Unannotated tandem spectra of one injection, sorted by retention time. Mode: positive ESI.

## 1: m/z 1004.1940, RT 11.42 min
171.139=48%
267.008=60%
267.019=69%
268.994=78%
295.104=35%
332.400=35%
348.168=37%
354.942=41%
383.121=35%
452.153=38%
465.318=38%
467.120=40%
518.132=35%
538.383=95%
587.429=48%
591.431=35%
655.164=60%
682.381=37%
736.331=35%
749.664=56%
785.538=43%
804.812=63%
881.224=67%
926.074=40%
968.663=41%
1000.975=45%
1002.233=100%
1002.450=35%

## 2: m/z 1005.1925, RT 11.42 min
223.215=49%
224.137=39%
254.191=75%
261.866=41%
284.053=34%
311.092=34%
311.295=100%
311.317=85%
317.864=44%
319.819=48%
359.242=69%
362.175=48%
418.187=39%
479.307=57%
491.827=41%
521.673=36%
610.445=66%
690.661=51%
761.517=49%
781.174=64%
795.089=49%
815.705=54%
882.630=46%
939.790=46%
940.752=38%
974.168=43%
1003.377=39%
1003.418=62%

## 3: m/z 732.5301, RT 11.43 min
174.083=8%
181.075=12%
181.085=36%
195.100=8%
239.238=8%
341.164=8%
439.363=9%
447.301=9%
447.319=12%
453.362=15%
454.350=9%
461.325=9%
462.319=17%
468.378=8%
475.324=31%
475.343=100%
475.391=10%
476.345=31%
489.367=19%
503.384=9%
551.500=54%
551.527=15%
552.494=8%
552.524=11%
553.542=9%
565.529=9%
573.499=46%
601.534=9%

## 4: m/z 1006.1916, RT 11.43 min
221.165=19%
289.155=25%
297.290=22%
309.287=31%
311.282=29%
311.299=100%
332.891=19%
371.170=45%
427.048=19%
435.078=27%
444.187=20%
468.212=30%
479.563=28%
512.299=28%
567.318=19%
605.089=33%
613.191=26%
651.859=19%
706.526=32%
725.532=20%
730.533=35%
777.499=22%
779.061=23%
787.566=19%
815.629=19%
984.688=19%
1004.266=22%
1004.367=38%

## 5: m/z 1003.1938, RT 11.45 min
244.790=44%
262.008=44%
267.000=85%
283.054=60%
284.170=44%
285.016=44%
344.004=42%
350.855=47%
355.082=49%
359.061=44%
406.845=44%
416.329=45%
422.659=96%
437.272=44%
462.270=47%
513.294=44%
549.757=62%
655.190=42%
667.026=60%
751.460=65%
780.021=71%
802.311=44%
848.039=47%
915.126=45%
929.768=56%
931.236=45%
970.711=45%
1003.183=100%

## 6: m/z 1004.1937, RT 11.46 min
267.996=29%
308.314=26%
333.958=38%
340.767=31%
341.119=26%
343.020=26%
357.762=28%
411.307=27%
418.949=74%
423.087=26%
423.892=44%
428.514=41%
463.372=27%
509.208=26%
544.189=100%
545.746=27%
549.270=40%
578.459=27%
584.181=38%
621.364=29%
687.415=31%
726.717=45%
732.615=40%
849.530=27%
882.436=38%
1002.291=29%
1002.339=88%
1002.594=29%

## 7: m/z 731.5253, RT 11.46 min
181.083=28%
221.125=4%
225.225=4%
239.241=4%
313.270=7%
363.267=4%
400.271=5%
425.343=4%
453.360=28%
454.369=4%
461.320=13%
475.339=100%
476.334=12%
476.355=13%
477.340=7%
489.356=8%
490.374=5%
491.415=6%
551.498=18%
551.520=21%
552.510=6%
563.446=5%
573.487=32%
574.491=17%
575.461=5%
682.311=4%
718.426=5%
731.528=4%

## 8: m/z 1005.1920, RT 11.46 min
193.132=44%
309.283=40%
311.289=77%
321.128=40%
322.005=55%
343.007=40%
431.088=44%
469.307=40%
490.373=47%
497.382=47%
561.988=42%
594.430=42%
619.480=44%
686.044=39%
699.899=39%
758.485=56%
763.460=58%
778.272=39%
843.296=44%
856.394=42%
862.943=42%
954.091=53%
969.471=100%
995.193=37%
1003.245=42%
1003.430=39%
1003.465=39%
1005.190=94%

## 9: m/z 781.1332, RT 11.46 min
357.065=100%

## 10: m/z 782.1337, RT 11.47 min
427.267=100%
689.360=77%
780.504=63%

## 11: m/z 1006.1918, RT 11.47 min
217.082=32%
239.073=38%
242.029=39%
275.936=26%
283.267=35%
311.285=28%
311.298=100%
312.284=42%
329.000=29%
338.991=29%
357.054=28%
377.199=36%
393.245=28%
473.472=52%
499.341=33%
500.321=30%
504.877=33%
521.254=28%
589.412=28%
653.830=33%
720.489=28%
785.718=29%
847.654=28%
1003.311=35%
1004.255=61%
1004.292=38%
1004.385=32%
1004.435=29%

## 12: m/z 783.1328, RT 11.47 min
357.072=100%
397.018=57%
535.962=61%
781.497=61%

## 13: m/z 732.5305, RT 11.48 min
163.072=5%
181.077=12%
181.083=25%
239.237=14%
249.978=6%
324.302=5%
351.198=5%
439.347=5%
453.351=25%
453.383=5%
454.358=6%
474.938=5%
475.343=100%
476.345=29%
477.333=8%
489.344=6%
489.366=13%
533.371=6%
551.520=15%
552.506=12%
552.526=6%
559.495=5%
573.487=12%
573.509=19%
574.484=11%
574.506=6%
602.525=6%
721.787=7%

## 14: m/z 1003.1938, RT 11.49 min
248.092=37%
250.992=56%
266.982=35%
268.001=44%
268.978=44%
269.839=72%
271.320=37%
281.059=39%
282.052=32%
291.125=35%
300.961=39%
319.151=35%
349.277=54%
350.211=54%
370.819=33%
385.185=49%
489.938=40%
618.378=100%
619.563=35%
621.451=42%
673.596=35%
682.369=70%
730.478=35%
731.572=37%
769.394=42%
830.564=42%
865.188=39%
889.102=96%

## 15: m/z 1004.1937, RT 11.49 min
266.911=63%
268.992=100%
309.279=61%
311.306=61%
333.210=49%
363.253=49%
389.274=54%
391.235=49%
393.291=61%
407.276=63%
427.204=54%
445.456=68%
481.383=51%
536.754=59%
547.934=63%
556.136=51%
566.158=56%
573.492=80%
604.627=54%
692.479=85%
782.848=51%
788.554=66%
801.853=98%
900.463=61%
901.822=80%
936.376=80%
957.501=63%
986.190=61%

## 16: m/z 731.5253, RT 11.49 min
181.082=26%
349.214=7%
351.294=4%
391.290=5%
400.275=4%
433.297=8%
453.359=13%
453.379=6%
461.326=11%
461.356=7%
475.346=100%
476.337=13%
476.356=35%
477.347=14%
478.079=5%
503.372=4%
538.504=6%
551.510=16%
573.477=12%
573.506=13%
573.928=4%
574.491=12%
574.518=6%
579.529=6%
601.538=4%
657.551=4%
716.533=5%
716.563=5%

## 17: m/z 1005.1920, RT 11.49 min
250.158=91%
305.177=50%
307.199=84%
308.890=84%
315.118=45%
341.303=64%
366.006=77%
431.084=48%
445.695=68%
451.309=59%
478.076=52%
492.723=55%
493.344=45%
502.555=45%
529.418=59%
571.430=100%
577.377=50%
586.646=73%
732.586=57%
739.338=48%
785.645=66%
787.512=100%
809.425=55%
825.081=61%
834.075=48%
894.206=55%
959.696=55%
1003.402=57%

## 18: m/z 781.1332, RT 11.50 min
781.188=100%

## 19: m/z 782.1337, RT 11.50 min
781.188=100%
782.190=90%

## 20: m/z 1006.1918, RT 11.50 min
197.146=22%
197.159=44%
310.272=30%
310.306=31%
311.152=25%
311.298=100%
321.214=20%
331.822=30%
353.178=40%
389.277=34%
414.989=24%
421.314=21%
493.941=52%
507.402=22%
566.221=36%
612.554=25%
631.462=22%
639.474=22%
742.387=20%
779.266=46%
884.055=20%
985.756=20%
1004.184=21%
1004.277=20%
1004.395=27%

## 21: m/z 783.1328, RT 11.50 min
782.190=100%
783.187=98%

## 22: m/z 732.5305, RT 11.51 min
181.084=44%
182.090=6%
224.130=6%
239.235=6%
240.252=5%
353.172=6%
414.152=5%
448.317=10%
453.375=13%
454.374=6%
461.337=12%
467.385=5%
475.343=100%
476.345=35%
489.352=11%
490.366=10%
551.493=9%
551.509=7%
552.481=6%
552.515=6%
556.067=5%
560.472=5%
565.509=7%
573.471=8%
573.503=6%
579.556=5%
673.589=7%
717.740=5%

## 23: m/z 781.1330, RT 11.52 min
781.187=100%
781.504=1%
781.603=1%

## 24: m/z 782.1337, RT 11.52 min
780.524=100%

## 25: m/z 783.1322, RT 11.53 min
425.068=81%
781.478=100%

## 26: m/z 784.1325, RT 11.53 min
203.105=50%
449.366=74%
556.477=96%
564.331=100%
568.524=50%
571.891=71%
583.425=75%
659.335=75%

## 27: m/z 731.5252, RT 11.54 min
181.078=15%
181.085=9%
182.090=6%
211.091=5%
239.239=8%
377.283=4%
439.421=4%
453.354=17%
453.380=10%
454.377=8%
454.423=6%
461.315=6%
462.336=5%
475.343=100%
476.332=10%
476.354=13%
489.372=6%
503.387=5%
504.370=6%
551.505=24%
552.525=10%
565.533=5%
573.482=11%
573.506=11%
574.481=7%
574.502=7%
575.534=4%
604.450=5%

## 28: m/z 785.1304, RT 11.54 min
168.138=33%
205.041=33%
224.067=37%
277.181=37%
301.214=33%
309.681=80%
338.235=43%
374.994=50%
407.242=43%
466.404=61%
468.283=65%
483.348=44%
484.109=39%
486.361=63%
505.417=33%
528.439=39%
537.359=41%
544.092=39%
588.466=41%
598.222=48%
604.174=70%
613.490=44%
660.489=37%
702.642=35%
705.573=100%
711.619=81%
783.378=43%
783.541=41%

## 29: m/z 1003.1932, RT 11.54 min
150.068=45%
207.033=39%
266.992=39%
267.003=50%
268.000=39%
281.052=39%
285.061=48%
285.290=36%
343.016=84%
343.274=77%
351.219=82%
355.072=36%
355.083=36%
358.056=45%
380.240=45%
393.761=45%
407.321=39%
417.780=43%
435.360=39%
461.540=38%
663.095=61%
685.910=38%
775.108=43%
781.335=54%
790.772=64%
850.510=48%
936.280=100%
987.237=52%

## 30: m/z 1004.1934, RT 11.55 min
179.964=38%
222.213=49%
281.057=43%
319.235=43%
331.043=39%
356.094=52%
356.940=49%
366.272=100%
381.261=39%
449.389=46%
450.293=39%
508.966=41%
515.068=41%
532.527=43%
619.343=43%
621.392=52%
635.311=39%
663.547=51%
728.826=39%
735.849=49%
740.623=43%
750.363=38%
752.582=44%
762.783=43%
777.632=48%
864.153=43%
985.071=38%
1002.293=41%

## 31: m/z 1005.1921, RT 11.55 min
225.947=12%
255.232=12%
281.906=12%
294.228=12%
311.299=10%
340.918=14%
344.837=23%
352.137=14%
385.679=15%
403.867=12%
445.313=16%
466.228=10%
471.272=10%
520.341=16%
527.315=10%
549.139=13%
561.340=10%
569.421=11%
646.573=24%
670.257=12%
686.952=16%
693.541=10%
705.733=16%
759.757=12%
850.865=16%
1003.249=100%
1003.431=16%
1005.183=10%

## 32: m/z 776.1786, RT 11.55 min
207.035=12%
223.060=11%
223.072=7%
266.986=8%
267.003=48%
267.995=14%
281.051=17%
282.044=13%
283.047=16%
320.923=13%
326.966=9%
340.362=8%
341.010=30%
341.028=37%
341.996=12%
342.020=26%
343.011=11%
343.023=8%
355.070=100%
356.074=41%
357.064=32%
357.078=28%
371.106=10%
373.105=9%
475.338=9%
577.442=10%
580.552=10%
632.536=7%

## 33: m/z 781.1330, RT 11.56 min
270.774=84%
311.109=45%
319.227=42%
331.352=58%
335.242=66%
344.011=47%
365.159=42%
379.326=63%
392.339=100%
397.328=47%
477.316=56%
480.415=47%
504.510=44%
514.970=45%
527.351=56%
535.521=64%
564.641=67%
618.352=44%
623.495=72%
625.439=63%
625.499=48%
634.497=44%
635.484=80%
635.662=48%
654.974=45%
665.042=44%
680.426=55%
779.616=66%

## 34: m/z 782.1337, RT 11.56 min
155.012=34%
212.094=31%
234.110=34%
263.162=37%
267.835=30%
289.827=28%
334.247=25%
343.108=38%
401.747=28%
406.026=31%
433.666=26%
457.337=26%
514.352=25%
530.469=33%
543.429=55%
546.875=42%
565.528=36%
567.444=30%
580.279=42%
621.216=37%
626.508=36%
635.529=96%
655.506=30%
716.648=36%
717.604=28%
745.601=39%
765.637=100%
779.060=54%

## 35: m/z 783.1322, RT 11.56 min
185.143=39%
251.092=46%
263.162=39%
315.320=37%
329.164=50%
408.939=39%
414.011=48%
414.267=100%
503.366=39%
530.414=52%
538.499=46%
540.408=44%
550.185=69%
557.414=39%
597.508=37%
597.650=56%
605.841=39%
607.407=44%
610.469=37%
646.555=61%
647.057=39%
648.614=69%
684.942=50%
696.623=37%
717.658=46%
750.316=50%
781.513=39%
781.618=70%

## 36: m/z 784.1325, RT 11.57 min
205.824=60%
209.069=32%
253.239=44%
263.095=50%
283.769=47%
311.305=32%
362.796=65%
386.271=100%
413.307=84%
439.021=47%
460.776=35%
470.327=37%
471.295=42%
491.283=95%
501.352=34%
503.361=65%
504.445=40%
514.849=34%
530.453=42%
538.912=44%
544.458=39%
544.491=45%
586.921=65%
635.475=42%
662.620=47%
675.469=39%
719.557=39%
782.539=35%

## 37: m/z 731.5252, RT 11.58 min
181.076=9%
181.086=15%
195.101=6%
447.313=14%
447.348=3%
453.356=4%
453.373=5%
454.373=4%
455.364=3%
461.328=13%
464.117=2%
467.365=4%
474.898=3%
475.342=100%
476.345=28%
477.349=6%
489.351=9%
503.387=14%
505.518=3%
551.508=21%
552.507=6%
573.461=7%
573.491=9%
574.490=7%
574.538=4%
579.551=4%
605.521=2%
729.666=3%

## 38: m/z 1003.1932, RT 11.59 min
191.103=58%
207.032=29%
223.066=41%
235.134=32%
250.983=30%
254.088=32%
267.003=62%
289.988=58%
295.050=45%
329.757=44%
341.016=38%
342.007=29%
348.660=36%
351.230=29%
357.056=30%
357.072=70%
409.259=32%
477.966=32%
513.671=29%
534.615=36%
539.163=30%
569.385=52%
572.631=83%
634.435=65%
642.658=30%
656.091=29%
708.763=36%
783.596=100%

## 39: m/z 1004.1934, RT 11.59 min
265.108=33%
268.993=31%
279.736=37%
295.288=33%
311.289=100%
321.143=36%
341.303=36%
355.070=74%
357.144=36%
358.073=60%
376.124=33%
415.414=40%
431.100=34%
435.276=34%
467.560=60%
475.017=36%
480.258=46%
491.353=34%
674.166=34%
705.492=39%
719.558=31%
737.565=37%
762.361=49%
782.239=39%
791.143=41%
802.601=34%
1002.170=31%
1002.503=59%

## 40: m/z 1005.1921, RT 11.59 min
206.134=53%
215.130=63%
232.191=57%
280.038=49%
285.357=53%
297.233=88%
311.291=100%
311.305=90%
316.989=41%
321.202=82%
339.187=61%
475.380=53%
487.506=41%
549.332=55%
566.452=57%
604.360=45%
621.431=55%
626.517=47%
642.507=61%
651.196=41%
758.043=41%
761.570=67%
856.098=73%
900.337=43%
919.669=65%
1003.234=43%
1003.314=55%
1003.589=84%

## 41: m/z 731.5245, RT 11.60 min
181.081=28%
182.086=10%
301.152=6%
439.344=6%
447.298=4%
447.312=5%
453.353=7%
453.371=17%
454.350=12%
461.314=6%
461.330=11%
467.333=5%
467.380=5%
475.339=100%
475.356=25%
476.344=24%
476.362=23%
477.350=8%
503.370=5%
537.492=6%
551.491=6%
551.517=19%
552.510=11%
573.483=9%
573.504=16%
574.504=9%
579.553=5%
601.525=13%

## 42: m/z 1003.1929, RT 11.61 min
249.138=48%
268.015=45%
281.051=36%
293.329=41%
297.087=41%
303.107=36%
320.655=43%
323.275=36%
342.918=62%
347.222=45%
356.070=36%
360.071=38%
432.110=74%
432.333=45%
434.369=45%
446.179=45%
446.359=38%
460.393=43%
543.589=57%
567.714=41%
578.229=52%
604.524=50%
629.508=100%
648.854=69%
674.712=41%
768.044=41%
855.247=52%
906.805=38%

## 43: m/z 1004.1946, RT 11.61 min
240.057=81%
263.164=35%
267.010=76%
311.291=33%
315.673=33%
333.009=37%
385.151=35%
396.862=33%
405.229=100%
405.665=48%
410.266=39%
423.234=33%
426.283=35%
469.672=50%
529.492=37%
595.940=43%
616.440=43%
662.309=61%
691.157=37%
793.755=48%
795.032=61%
814.583=70%
844.474=48%
845.565=43%
896.489=65%
914.697=37%
929.692=81%
1002.343=39%

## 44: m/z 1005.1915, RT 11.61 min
195.135=63%
226.963=47%
261.232=63%
329.700=47%
357.069=61%
365.226=58%
366.187=32%
368.672=34%
392.798=32%
407.316=32%
423.263=37%
444.372=31%
492.374=32%
493.321=31%
529.736=32%
547.212=37%
580.361=39%
601.421=45%
610.995=45%
676.523=58%
718.817=79%
722.640=48%
756.456=39%
787.278=37%
844.602=53%
924.496=53%
1003.256=37%
1005.185=100%

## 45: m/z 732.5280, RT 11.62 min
151.155=5%
153.055=5%
166.096=3%
181.086=21%
182.089=3%
195.101=6%
327.228=3%
405.195=3%
419.284=4%
447.312=3%
453.367=18%
454.362=7%
454.394=3%
461.331=5%
475.343=100%
476.346=36%
477.359=4%
478.361=3%
551.507=15%
551.545=4%
573.483=24%
573.514=9%
573.944=5%
574.491=5%
601.523=3%
605.069=5%
695.609=3%
716.613=3%

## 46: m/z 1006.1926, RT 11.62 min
153.054=40%
211.042=38%
215.128=48%
271.162=48%
274.999=36%
284.258=42%
287.295=60%
311.295=86%
313.887=80%
323.178=42%
347.184=82%
347.733=62%
354.327=38%
386.180=58%
407.338=38%
422.194=98%
479.531=38%
561.432=38%
591.182=78%
603.420=44%
647.182=58%
658.953=46%
705.503=100%
798.710=38%
807.615=42%
929.732=62%
962.791=66%
986.194=44%

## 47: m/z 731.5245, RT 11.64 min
167.069=7%
181.084=48%
239.239=8%
291.205=5%
393.251=7%
433.300=4%
439.341=5%
447.317=6%
453.337=5%
453.355=16%
453.372=10%
455.365=9%
461.312=5%
461.336=15%
467.393=5%
475.346=100%
476.341=28%
477.358=11%
491.365=5%
498.390=4%
503.375=9%
551.508=23%
552.505=5%
552.532=5%
573.493=20%
579.529=13%
620.889=5%
670.437=5%

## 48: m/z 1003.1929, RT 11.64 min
183.069=49%
222.081=42%
226.062=67%
267.001=42%
268.002=58%
281.045=42%
283.058=84%
322.085=49%
324.104=65%
325.995=56%
335.858=44%
342.025=46%
344.014=54%
392.191=44%
417.791=44%
426.266=44%
533.404=46%
537.633=46%
543.470=51%
561.409=58%
573.155=54%
590.371=44%
609.417=44%
673.499=58%
675.458=100%
690.468=67%
698.175=58%
854.861=46%

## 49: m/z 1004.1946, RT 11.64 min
194.083=63%
197.084=54%
220.186=37%
252.152=52%
271.976=39%
290.213=52%
311.285=35%
319.095=52%
342.016=44%
370.792=37%
377.268=100%
379.211=74%
383.244=50%
405.229=44%
431.089=41%
471.283=44%
537.195=48%
576.422=37%
595.328=39%
624.223=43%
639.334=35%
707.400=35%
719.753=48%
782.194=43%
787.494=48%
820.257=63%
825.082=44%
844.717=44%

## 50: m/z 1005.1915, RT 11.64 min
155.110=49%
213.165=51%
225.052=25%
269.988=39%
279.999=26%
283.256=38%
285.042=25%
289.119=29%
295.150=26%
309.160=37%
311.301=58%
369.958=25%
409.431=34%
467.760=26%
471.353=28%
506.834=29%
634.348=33%
637.401=32%
727.483=32%
750.703=100%
830.973=29%
896.552=43%
913.860=26%
919.700=26%
932.580=28%
932.767=26%
1003.391=32%
1003.610=38%

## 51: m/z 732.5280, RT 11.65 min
181.078=31%
181.087=24%
195.096=8%
239.238=18%
409.873=12%
433.309=6%
447.318=27%
453.354=9%
453.388=16%
461.343=10%
475.331=83%
475.351=100%
476.328=23%
476.348=19%
478.968=11%
489.341=16%
503.382=6%
551.504=22%
552.518=23%
565.532=7%
573.491=34%
574.474=23%
574.500=23%
576.354=7%
587.532=7%
601.519=20%
661.536=12%
661.556=30%

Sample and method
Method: UPLC-QTOF DDA MS/MS, 1 uL injection
Run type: blank
Project: Zostera 171106 CDWpeak 150-1200mz
Tags: seagrass
